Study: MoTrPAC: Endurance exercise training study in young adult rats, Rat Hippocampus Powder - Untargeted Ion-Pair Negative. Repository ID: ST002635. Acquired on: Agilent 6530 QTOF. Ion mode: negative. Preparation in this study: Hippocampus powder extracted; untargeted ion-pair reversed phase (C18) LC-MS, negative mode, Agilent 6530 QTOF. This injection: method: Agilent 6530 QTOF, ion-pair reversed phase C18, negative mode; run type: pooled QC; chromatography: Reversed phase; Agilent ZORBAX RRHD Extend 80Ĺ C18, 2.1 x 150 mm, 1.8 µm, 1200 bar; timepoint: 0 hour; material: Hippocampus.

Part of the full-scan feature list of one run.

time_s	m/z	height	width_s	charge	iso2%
561	1197.047	1.3e3	5	-	-
561	645.115	1.3e3	7	-	-
561	912.110	1.2e3	8	-	-
562	1176.134	1.0e3	6	-	-
563	706.000	3.9e3	5	1	-
563	664.972	2.1e3	6	-	-
563	823.083	1.6e3	5	1	-
563	778.048	1.4e3	8	-	-
563	1044.098	1.2e3	4	-	-
563	1010.080	1.0e3	5	-	-
565	975.116	1.4e3	12	-	-
566	819.072	2.7e3	7	-	-
566	932.159	1.6e3	8	-	-
566	665.099	1.2e3	7	-	-
566	975.103	1.1e3	9	-	-
566	913.110	1.1e3	12	-	-
566	732.075	1.0e3	8	-	-
566	784.146	9.7e2	10	-	-
567	1022.114	3.0e3	11	-	-
567	994.117	2.7e3	7	1	24
567	954.134	2.0e3	8	-	-
567	993.116	1.9e3	7	-	-
567	1016.100	1.7e3	8	-	-
567	953.135	1.7e3	10	-	-
567	931.163	1.7e3	6	-	-
567	1015.096	1.2e3	8	-	-
567	165.041	1.0e3	7	-	-
567	347.058	9.2e2	8	-	-
568	730.092	4.3e3	7	1	-
568	325.071	4.0e3	6	-	-
568	284.089	1.5e3	6	-	-
568	976.114	1.4e3	10	-	-
568	386.033	1.4e3	6	-	-
569	302.100	3.7e3	7	1	-
569	499.129	2.1e3	7	-	-
569	742.115	2.0e3	8	1	-
569	755.111	1.4e3	9	-	-
570	521.107	2.9e3	12	-	-
570	667.079	1.1e3	8	-	-
570	546.106	1.0e3	15	-	-
